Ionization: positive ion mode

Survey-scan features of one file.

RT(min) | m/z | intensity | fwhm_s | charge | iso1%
0.72 | 254.947 | 3.2e2 | 4 | 1 | 29
0.72 | 243.024 | 2.4e2 | 4 | - | -
0.72 | 641.881 | 2.4e2 | 4 | - | -
0.72 | 670.850 | 2.1e2 | 4 | - | -
0.72 | 128.023 | 2.1e2 | 5 | - | -
0.72 | 151.040 | 1.3e2 | 4 | - | -
0.72 | 112.971 | 1.2e2 | 4 | - | -
0.72 | 231.930 | 1.1e2 | 4 | - | -
0.72 | 299.906 | 1.1e2 | 4 | - | -
0.72 | 524.912 | 8.2e1 | 4 | - | -
0.72 | 527.894 | 8.2e1 | 3 | - | -
0.72 | 270.955 | 7.3e1 | 3 | - | -
0.72 | 214.917 | 6.7e1 | 3 | - | -
0.73 | 127.028 | 1.1e2 | 4 | - | -
0.73 | 701.797 | 9.6e1 | 4 | - | -
0.74 | 224.997 | 1.6e2 | 4 | - | -
0.76 | 320.872 | 9.4e2 | 2 | - | -
0.76 | 322.871 | 4.1e2 | 2 | - | -
0.76 | 351.826 | 3.6e2 | 2 | - | -
0.77 | 526.761 | 2.6e2 | 3 | - | -
0.77 | 442.804 | 2.1e2 | 3 | - | -
0.77 | 610.722 | 8.4e1 | 3 | - | -
0.78 | 542.736 | 4.7e2 | 3 | - | -
0.78 | 274.880 | 3.1e2 | 3 | - | -
0.78 | 544.739 | 2.5e2 | 3 | - | -
0.78 | 460.776 | 1.7e2 | 4 | - | -
0.78 | 190.916 | 1.0e2 | 3 | - | -
0.79 | 290.851 | 2.2e3 | 3 | - | -
0.79 | 716.612 | 2.4e2 | 3 | - | -
0.79 | 291.858 | 1.0e2 | 3 | - | -
0.79 | 206.886 | 1.5e3 | 4 | - | -
0.79 | 122.926 | 9.7e2 | 4 | - | -
0.79 | 292.852 | 7.7e2 | 3 | - | -
0.79 | 208.889 | 4.4e2 | 3 | - | -
0.79 | 548.697 | 1.8e2 | 3 | - | -
0.79 | 124.925 | 1.7e2 | 3 | - | -
0.79 | 382.771 | 1.6e2 | 2 | - | -
0.79 | 634.651 | 1.5e2 | 3 | - | -
0.79 | 294.852 | 1.1e2 | 3 | - | -
0.79 | 626.695 | 7.3e1 | 3 | - | -
0.81 | 112.899 | 4.4e2 | 2 | - | -
0.82 | 204.873 | 2.6e2 | 3 | - | -
0.83 | 185.037 | 6.7e2 | 2 | - | -
0.83 | 175.122 | 2.6e2 | 2 | - | -
0.83 | 296.071 | 1.4e2 | 2 | - | -
0.84 | 174.901 | 1.8e2 | 3 | - | -
0.84 | 446.766 | 1.3e2 | 2 | - | -
0.84 | 305.141 | 1.2e2 | 5 | - | -
0.84 | 105.114 | 1.2e2 | 2 | - | -
0.84 | 171.020 | 1.0e2 | 2 | - | -
0.85 | 130.049 | 4.5e2 | 4 | - | -
0.85 | 258.115 | 2.1e2 | 3 | - | -
0.85 | 184.078 | 1.6e2 | 3 | - | -
0.85 | 215.022 | 2.1e2 | 4 | - | -
0.85 | 102.057 | 1.3e2 | 4 | - | -
0.85 | 310.833 | 1.0e2 | 4 | - | -
0.85 | 149.067 | 7.1e1 | 3 | - | -
0.86 | 104.072 | 2.5e2 | 3 | - | -
0.87 | 147.078 | 4.3e2 | 4 | - | -
0.87 | 219.031 | 2.5e2 | 6 | - | -
0.89 | 456.127 | 1.8e2 | 2 | - | -
0.90 | 293.067 | 8.4e2 | 2 | - | -
0.90 | 138.058 | 2.7e2 | 4 | - | -
0.90 | 401.183 | 8.0e1 | 2 | - | -
0.91 | 263.020 | 5.6e2 | 13 | - | -
0.91 | 116.070 | 4.3e2 | 3 | - | -
0.91 | 490.185 | 3.1e2 | 3 | - | -
0.91 | 489.198 | 2.5e2 | 4 | - | -
0.92 | 543.138 | 5.5e2 | 3 | 1 | 27
0.92 | 335.070 | 3.9e2 | 2 | - | -
0.92 | 161.095 | 2.1e2 | 3 | - | -
0.92 | 127.042 | 1.6e2 | 3 | - | -
0.92 | 145.053 | 9.9e1 | 3 | - | -
0.92 | 337.095 | 8.5e1 | 3 | - | -
0.92 | 679.218 | 7.2e1 | 2 | - | -
0.92 | 163.065 | 7.1e1 | 3 | - | -
0.92 | 504.220 | 6.3e1 | 2 | - | -
0.93 | 130.078 | 8.3e2 | 2 | - | -
0.93 | 348.075 | 7.4e2 | 2 | - | -
0.93 | 472.207 | 6.7e2 | 2 | 1 | 19
0.93 | 723.203 | 4.1e2 | 3 | 1 | 30
0.93 | 365.112 | 3.9e2 | 5 | - | -
0.93 | 325.121 | 2.2e2 | 4 | - | -
0.93 | 131.095 | 2.0e2 | 3 | - | -
0.93 | 1065.327 | 1.4e2 | 3 | - | -
0.93 | 130.362 | 1.4e2 | 2 | - | -
0.93 | 643.180 | 1.2e2 | 3 | - | -
0.93 | 707.224 | 1.1e2 | 3 | 1 | 30
0.93 | 279.052 | 1.0e2 | 4 | - | -
0.93 | 476.175 | 6.9e1 | 4 | - | -
0.93 | 514.130 | 6.9e1 | 3 | - | -
0.94 | 381.070 | 3.0e3 | 3 | - | -
0.94 | 382.084 | 8.0e2 | 4 | - | -
0.94 | 383.085 | 6.7e2 | 5 | 1 | 16
0.94 | 673.185 | 1.6e2 | 3 | - | -
0.94 | 229.162 | 7.1e1 | 4 | - | -
0.95 | 460.209 | 2.6e2 | 3 | - | -
0.95 | 185.012 | 1.0e2 | 2 | - | -
0.96 | 118.088 | 2.3e2 | 4 | - | -
0.97 | 242.995 | 3.3e2 | 3 | - | -
0.98 | 277.039 | 2.6e2 | 7 | - | -
0.98 | 517.016 | 1.5e2 | 7 | - | -
1.23 | 276.130 | 6.4e1 | 5 | - | -
1.31 | 152.061 | 7.0e1 | 4 | - | -
1.32 | 118.089 | 1.1e2 | 4 | - | -
1.32 | 484.114 | 6.4e1 | 3 | - | -
1.33 | 131.094 | 2.1e2 | 3 | 1 | 14
1.33 | 161.097 | 8.7e1 | 2 | - | -
1.33 | 277.036 | 8.3e1 | 9 | - | -
1.34 | 185.011 | 1.8e2 | 6 | - | -
1.34 | 364.073 | 8.8e1 | 3 | - | -
1.43 | 150.062 | 1.2e2 | 6 | - | -
1.43 | 133.035 | 7.4e1 | 7 | - | -
1.50 | 242.997 | 1.2e2 | 6 | 1 | 14
1.51 | 169.017 | 1.2e2 | 6 | - | -
1.53 | 393.990 | 2.2e2 | 4 | 1 | 20
1.53 | 437.981 | 1.9e2 | 5 | - | -
1.53 | 438.988 | 1.9e2 | 4 | - | -
1.53 | 139.006 | 1.7e2 | 5 | 1 | 10
1.54 | 129.021 | 2.1e2 | 6 | - | -
1.59 | 337.601 | 1.1e2 | 6 | - | -
1.60 | 337.095 | 3.4e2 | 6 | 1 | 25
1.61 | 673.188 | 1.1e2 | 5 | 1 | 47
1.75 | 130.088 | 7.7e1 | 2 | - | -
1.75 | 141.963 | 6.7e1 | 18 | - | -
1.79 | 130.055 | 9.7e1 | 6 | - | -
1.80 | 322.089 | 4.4e2 | 3 | 2 | 28
1.80 | 643.178 | 3.1e2 | 4 | 1 | 27
1.80 | 330.067 | 2.3e2 | 4 | 1 | 13
1.80 | 514.133 | 8.5e1 | 3 | - | -
1.80 | 323.092 | 8.3e1 | 4 | - | -
1.82 | 332.141 | 1.3e2 | 2 | - | -
1.84 | 113.038 | 9.5e1 | 3 | - | -
1.85 | 183.088 | 9.6e1 | 5 | - | -
1.86 | 147.046 | 7.3e1 | 6 | - | -
1.87 | 182.081 | 5.7e2 | 5 | - | -
1.87 | 165.056 | 3.9e2 | 5 | 1 | 14
1.87 | 147.049 | 8.4e1 | 6 | - | -
1.87 | 123.047 | 7.3e1 | 5 | - | -
1.88 | 136.078 | 2.0e2 | 5 | - | -
1.88 | 346.061 | 1.9e2 | 3 | - | -
1.88 | 613.171 | 1.4e2 | 5 | 1 | 28
1.88 | 152.058 | 7.1e1 | 4 | - | -
1.88 | 269.164 | 7.0e1 | 3 | - | -
1.89 | 101.025 | 1.6e2 | 6 | 1 | 10
1.89 | 408.009 | 9.1e1 | 4 | - | -
1.89 | 183.090 | 8.2e1 | 6 | - | -
1.89 | 289.978 | 8.0e1 | 5 | - | -
1.89 | 152.062 | 7.1e1 | 5 | - | -
1.95 | 132.102 | 3.6e2 | 3 | - | -
1.95 | 348.077 | 3.0e2 | 3 | 1 | 17
1.97 | 136.063 | 3.4e2 | 3 | 1 | 8
1.98 | 269.113 | 4.7e2 | 4 | 1 | 18
2.04 | 132.099 | 5.9e2 | 4 | - | -
2.04 | 152.060 | 1.3e2 | 4 | - | -
2.04 | 133.108 | 7.8e1 | 4 | - | -
2.05 | 284.104 | 7.0e1 | 4 | - | -
2.11 | 346.118 | 7.3e1 | 4 | - | -
2.14 | 422.118 | 7.1e1 | 3 | - | -
2.16 | 229.158 | 9.5e1 | 8 | - | -
2.18 | 261.148 | 9.0e1 | 5 | - | -
2.20 | 568.146 | 8.6e1 | 4 | - | -
2.22 | 141.963 | 6.7e1 | 30 | - | -
2.27 | 203.143 | 9.6e1 | 3 | - | -
2.32 | 189.126 | 7.2e1 | 3 | - | -
2.54 | 121.086 | 1.4e2 | 3 | - | -
2.55 | 167.093 | 2.1e2 | 3 | - | -
2.55 | 131.052 | 7.6e1 | 3 | - | -
2.55 | 452.179 | 9.1e1 | 10 | - | -
2.59 | 745.376 | 7.4e1 | 4 | - | -
2.60 | 338.109 | 1.2e2 | 7 | - | -
2.60 | 434.165 | 2.3e2 | 7 | 1 | 23
2.60 | 368.106 | 1.3e2 | 3 | - | -
2.66 | 261.048 | 1.2e2 | 3 | - | -
2.66 | 281.155 | 1.3e2 | 4 | - | -
2.70 | 220.121 | 4.5e2 | 3 | - | -
2.71 | 404.158 | 1.1e2 | 7 | - | -
2.72 | 219.139 | 2.5e2 | 3 | - | -
2.75 | 246.152 | 6.4e1 | 2 | - | -
2.77 | 219.056 | 1.2e2 | 6 | - | -
2.77 | 308.095 | 6.9e1 | 9 | - | -
2.84 | 219.053 | 1.2e2 | 8 | - | -
2.92 | 474.179 | 6.0e2 | 3 | 1 | 25
3.01 | 113.967 | 6.3e1 | 61 | - | -
3.04 | 501.132 | 2.2e2 | 4 | - | -
3.09 | 229.159 | 1.1e2 | 8 | - | -
3.13 | 448.199 | 7.3e2 | 3 | 1 | 28
3.18 | 205.101 | 4.3e2 | 3 | - | -
3.19 | 188.066 | 8.7e2 | 4 | - | -
3.19 | 189.075 | 2.1e2 | 3 | - | -
3.22 | 307.173 | 1.3e2 | 4 | 1 | 34
3.22 | 353.095 | 7.0e1 | 4 | - | -
3.23 | 267.139 | 7.7e1 | 3 | - | -
3.26 | 561.248 | 4.8e2 | 3 | - | -
3.29 | 338.095 | 2.0e2 | 3 | - | -
3.29 | 359.235 | 1.5e2 | 3 | - | -
3.42 | 141.962 | 7.2e1 | 56 | - | -
3.50 | 611.168 | 1.3e2 | 3 | - | -
3.54 | 347.137 | 6.4e1 | 3 | - | -
3.59 | 613.145 | 1.4e2 | 4 | 1 | 28
3.59 | 1214.216 | 7.6e1 | 2 | - | -
3.59 | 607.618 | 6.6e1 | 3 | - | -
3.60 | 582.160 | 2.6e3 | 3 | 1 | 29
3.60 | 1161.309 | 3.9e2 | 3 | 1 | 59
3.60 | 563.144 | 1.4e2 | 3 | - | -
3.60 | 608.111 | 1.1e2 | 3 | - | -
3.60 | 1741.456 | 9.7e1 | 2 | - | -
3.60 | 693.089 | 9.4e1 | 3 | 1 | 35
3.61 | 579.136 | 1.3e2 | 4 | - | -
3.63 | 438.193 | 4.0e2 | 5 | - | -
3.63 | 439.204 | 8.6e1 | 2 | - | -
3.64 | 436.182 | 2.8e2 | 10 | 1 | 23
3.64 | 177.058 | 1.6e2 | 4 | - | -
3.66 | 212.169 | 1.0e2 | 3 | - | -
3.70 | 401.170 | 1.7e2 | 3 | - | -
3.71 | 581.155 | 1.0e3 | 3 | - | -
3.71 | 743.214 | 7.4e1 | 4 | - | -
3.71 | 437.207 | 7.0e1 | 2 | - | -
3.75 | 406.173 | 9.2e1 | 5 | - | -
3.76 | 452.178 | 6.4e1 | 3 | - | -
3.77 | 595.168 | 1.9e2 | 4 | - | -
3.77 | 265.161 | 1.5e2 | 2 | - | -
3.78 | 595.175 | 1.6e2 | 2 | - | -
3.79 | 581.129 | 7.0e3 | 5 | - | -
3.79 | 608.117 | 9.9e1 | 6 | - | -
3.79 | 171.103 | 8.5e1 | 4 | - | -
3.79 | 582.881 | 8.2e1 | 5 | - | -
3.80 | 582.161 | 4.1e3 | 6 | 1 | 32
3.80 | 1161.306 | 4.1e2 | 6 | 1 | 65
3.80 | 1741.449 | 2.7e2 | 3 | 1 | 96
3.80 | 580.148 | 2.6e2 | 6 | - | -
3.80 | 579.146 | 1.7e2 | 7 | - | -
3.80 | 563.146 | 1.7e2 | 7 | - | -
3.80 | 1214.221 | 1.1e2 | 6 | 1 | 94
3.80 | 582.691 | 1.1e2 | 3 | - | -
3.80 | 583.675 | 7.7e1 | 4 | - | -
3.80 | 1744.444 | 6.5e1 | 3 | - | -
3.80 | 614.151 | 6.2e1 | 8 | - | -
3.81 | 579.139 | 2.0e2 | 4 | - | -
3.82 | 406.171 | 9.6e1 | 14 | - | -
3.83 | 727.222 | 8.0e1 | 3 | - | -
3.84 | 607.610 | 8.1e1 | 6 | - | -
3.85 | 613.147 | 1.7e2 | 6 | - | -
3.85 | 1215.233 | 9.7e1 | 2 | - | -
3.86 | 245.189 | 2.7e2 | 3 | - | -
3.87 | 1145.312 | 2.1e2 | 2 | - | -
3.87 | 547.147 | 1.3e2 | 3 | - | -
3.88 | 566.163 | 2.3e3 | 3 | 1 | 29
3.88 | 1129.316 | 1.1e2 | 2 | - | -
3.88 | 567.375 | 6.2e1 | 2 | - | -
3.89 | 171.103 | 6.5e1 | 4 | - | -
3.92 | 1221.324 | 2.1e2 | 2 | 1 | 66
3.92 | 664.076 | 1.2e2 | 4 | - | -
3.92 | 612.174 | 3.9e3 | 3 | 1 | 35
3.92 | 449.115 | 2.3e2 | 3 | 1 | 29
3.92 | 643.155 | 1.4e2 | 5 | 1 | 35
3.92 | 665.084 | 1.4e2 | 4 | - | -
3.92 | 609.148 | 1.4e2 | 3 | - | -
3.92 | 1275.249 | 9.1e1 | 3 | - | -
3.93 | 515.147 | 1.2e2 | 3 | - | -
3.96 | 757.226 | 7.4e1 | 4 | 1 | 52
3.97 | 640.285 | 9.4e1 | 5 | - | -
3.97 | 565.161 | 9.2e2 | 3 | - | -
3.97 | 727.222 | 1.3e2 | 4 | 1 | 37
3.99 | 595.175 | 3.3e2 | 4 | 1 | 22
4.00 | 337.060 | 2.2e2 | 5 | - | -
4.01 | 337.064 | 2.7e2 | 5 | - | -
4.03 | 652.815 | 1.7e2 | 3 | 2 | 72
4.04 | 452.234 | 8.1e1 | 5 | - | -
4.05 | 245.190 | 2.7e2 | 3 | - | -
4.05 | 566.864 | 1.2e2 | 5 | - | -
4.05 | 618.081 | 6.5e1 | 3 | - | -
4.06 | 566.161 | 4.3e3 | 5 | 1 | 34
4.06 | 547.151 | 3.0e2 | 3 | 1 | 28
4.06 | 1129.315 | 2.8e2 | 3 | 1 | 55
4.06 | 1694.475 | 1.9e2 | 2 | 1 | 66
4.06 | 566.681 | 1.3e2 | 4 | - | -
4.06 | 567.638 | 7.6e1 | 3 | - | -
4.07 | 566.163 | 3.8e3 | 3 | 1 | 39
4.08 | 340.078 | 7.8e2 | 3 | - | -
4.08 | 727.208 | 1.1e2 | 5 | 1 | 42
4.08 | 957.148 | 9.7e1 | 4 | - | -
4.08 | 787.236 | 7.1e1 | 2 | - | -
4.10 | 611.172 | 1.9e2 | 5 | - | -
4.12 | 449.107 | 2.3e3 | 3 | - | -
4.12 | 450.116 | 7.2e2 | 3 | 1 | 24
4.14 | 773.199 | 7.7e2 | 3 | 1 | 40
4.14 | 548.160 | 9.1e1 | 3 | - | -
4.14 | 1183.249 | 6.2e1 | 4 | - | -
4.15 | 1129.313 | 1.6e2 | 3 | 1 | 56
4.16 | 547.150 | 2.4e2 | 4 | - | -
4.16 | 1182.219 | 7.7e1 | 4 | - | -
4.16 | 1694.456 | 6.4e1 | 3 | - | -
4.23 | 655.196 | 6.2e1 | 3 | - | -
4.24 | 237.193 | 7.4e1 | 4 | - | -
4.25 | 236.179 | 5.9e2 | 2 | - | -
4.25 | 611.171 | 8.5e1 | 4 | - | -
4.28 | 596.177 | 4.0e3 | 3 | 1 | 33
4.28 | 1242.248 | 1.3e2 | 3 | 1 | 105
4.29 | 433.116 | 2.8e2 | 3 | 1 | 24
4.29 | 649.094 | 1.7e2 | 3 | - | -
4.29 | 552.319 | 7.1e1 | 2 | - | -
4.31 | 279.178 | 8.3e1 | 2 | - | -
4.33 | 480.228 | 7.1e2 | 3 | 1 | 31
4.35 | 579.175 | 3.8e2 | 3 | - | -
4.35 | 815.230 | 6.4e1 | 3 | - | -
4.37 | 105.035 | 7.4e1 | 3 | - | -
4.38 | 757.205 | 3.2e3 | 3 | 1 | 38
4.38 | 179.073 | 2.0e2 | 4 | - | -
4.38 | 197.084 | 1.5e2 | 2 | - | -
4.38 | 536.232 | 6.4e1 | 3 | - | -
4.40 | 771.219 | 7.1e1 | 3 | - | -
4.41 | 626.189 | 3.7e3 | 3 | 1 | 31
4.41 | 788.218 | 3.0e3 | 3 | 1 | 33
4.41 | 463.132 | 1.6e2 | 3 | - | -
4.41 | 678.096 | 1.1e2 | 3 | - | -
4.41 | 679.097 | 9.9e1 | 3 | - | -
4.41 | 841.126 | 6.5e1 | 5 | - | -
4.42 | 483.246 | 1.5e2 | 3 | - | -
4.42 | 819.204 | 9.4e1 | 4 | 1 | 44
4.42 | 1302.284 | 6.2e1 | 3 | 1 | 92
4.44 | 535.149 | 8.7e2 | 3 | - | -
4.44 | 536.160 | 2.9e2 | 3 | - | -
4.46 | 480.229 | 7.3e2 | 3 | 1 | 28
4.46 | 468.240 | 3.6e2 | 3 | 1 | 23
4.48 | 579.178 | 3.0e2 | 3 | 1 | 33
4.49 | 482.246 | 4.1e2 | 3 | 1 | 32
4.49 | 496.225 | 9.3e1 | 4 | - | -
4.50 | 374.239 | 6.5e1 | 3 | - | -
4.51 | 801.229 | 1.3e2 | 3 | - | -
4.52 | 683.151 | 9.4e2 | 3 | 1 | 31
4.54 | 595.173 | 5.6e2 | 4 | 1 | 28
4.55 | 433.118 | 5.2e2 | 3 | 1 | 29
4.57 | 757.204 | 1.4e3 | 3 | 1 | 40
4.58 | 787.216 | 1.3e3 | 3 | 1 | 37
4.59 | 580.180 | 8.4e1 | 3 | - | -
4.61 | 581.157 | 2.8e2 | 3 | - | -
4.61 | 582.171 | 8.6e1 | 3 | - | -
4.62 | 347.173 | 8.0e1 | 4 | - | -
4.63 | 339.077 | 4.2e2 | 4 | 1 | 19
4.64 | 669.172 | 2.1e2 | 3 | 1 | 34
4.64 | 341.141 | 9.5e1 | 4 | - | -
4.65 | 503.198 | 3.7e2 | 3 | 1 | 32
4.65 | 593.154 | 2.2e2 | 3 | 1 | 33
4.65 | 520.204 | 6.4e1 | 4 | - | -
4.66 | 757.207 | 2.1e2 | 3 | 1 | 31
4.68 | 147.048 | 1.3e2 | 4 | 1 | 17
4.71 | 463.128 | 6.0e2 | 4 | 1 | 25
4.73 | 449.108 | 1.9e3 | 2 | - | -
4.73 | 450.117 | 5.3e2 | 3 | - | -
4.74 | 339.081 | 1.8e2 | 4 | - | -
4.74 | 655.193 | 1.1e2 | 3 | 1 | 26
4.75 | 577.164 | 6.9e1 | 12 | - | -
4.76 | 321.068 | 2.8e2 | 4 | 1 | 22
4.76 | 479.130 | 2.1e2 | 4 | - | -
4.77 | 801.244 | 1.0e2 | 3 | - | -
4.78 | 626.305 | 7.3e1 | 6 | - | -
4.84 | 624.286 | 1.7e2 | 7 | - | -
4.84 | 177.059 | 8.9e1 | 5 | - | -
4.85 | 802.235 | 5.8e3 | 3 | 1 | 32
4.85 | 855.151 | 1.2e2 | 3 | - | -
4.85 | 854.137 | 7.9e1 | 3 | - | -
4.85 | 1601.483 | 7.5e1 | 3 | - | -
4.85 | 741.208 | 1.8e3 | 3 | 1 | 40
4.86 | 493.139 | 5.9e2 | 4 | 1 | 24
4.86 | 331.087 | 5.8e2 | 3 | 1 | 25
4.86 | 1572.454 | 6.4e1 | 2 | - | -
4.87 | 772.223 | 5.4e3 | 4 | 1 | 31
4.87 | 797.689 | 7.3e1 | 5 | - | -
4.87 | 1542.445 | 6.3e1 | 3 | - | -
4.88 | 825.145 | 1.2e2 | 3 | - | -
4.88 | 824.139 | 1.2e2 | 4 | - | -
4.88 | 793.204 | 6.2e1 | 4 | 1 | 42
4.90 | 655.195 | 4.7e2 | 3 | 1 | 31
4.90 | 347.080 | 1.2e2 | 2 | - | -
4.90 | 509.143 | 1.0e2 | 2 | - | -
4.91 | 301.081 | 7.4e1 | 2 | - | -
4.92 | 158.965 | 7.0e1 | 15 | - | -
4.93 | 141.963 | 7.3e1 | 58 | - | -
4.93 | 515.168 | 6.3e1 | 5 | - | -
4.96 | 579.178 | 6.0e2 | 3 | 1 | 33
4.96 | 182.193 | 9.0e1 | 3 | - | -
4.96 | 355.125 | 8.1e1 | 5 | - | -
4.96 | 577.161 | 7.0e1 | 7 | - | -
4.96 | 495.145 | 6.1e1 | 4 | - | -
4.98 | 109.103 | 9.4e1 | 3 | - | -
4.99 | 671.198 | 1.1e2 | 5 | - | -
4.99 | 700.202 | 7.2e1 | 4 | - | -
5.00 | 594.271 | 9.3e1 | 6 | - | -
5.02 | 569.322 | 1.4e2 | 4 | 2 | 70
5.03 | 639.197 | 4.3e3 | 3 | 1 | 33
5.06 | 609.186 | 1.2e3 | 3 | 1 | 33
5.09 | 577.161 | 6.3e2 | 4 | 1 | 30
5.11 | 625.184 | 7.2e2 | 3 | 1 | 32
5.12 | 317.038 | 1.2e2 | 4 | - | -
5.12 | 552.266 | 1.9e2 | 5 | - | -
5.12 | 742.217 | 1.1e2 | 3 | - | -
5.13 | 595.174 | 2.8e2 | 3 | 1 | 33
5.13 | 787.213 | 1.9e2 | 4 | - | -
5.15 | 771.222 | 4.6e2 | 4 | 1 | 46
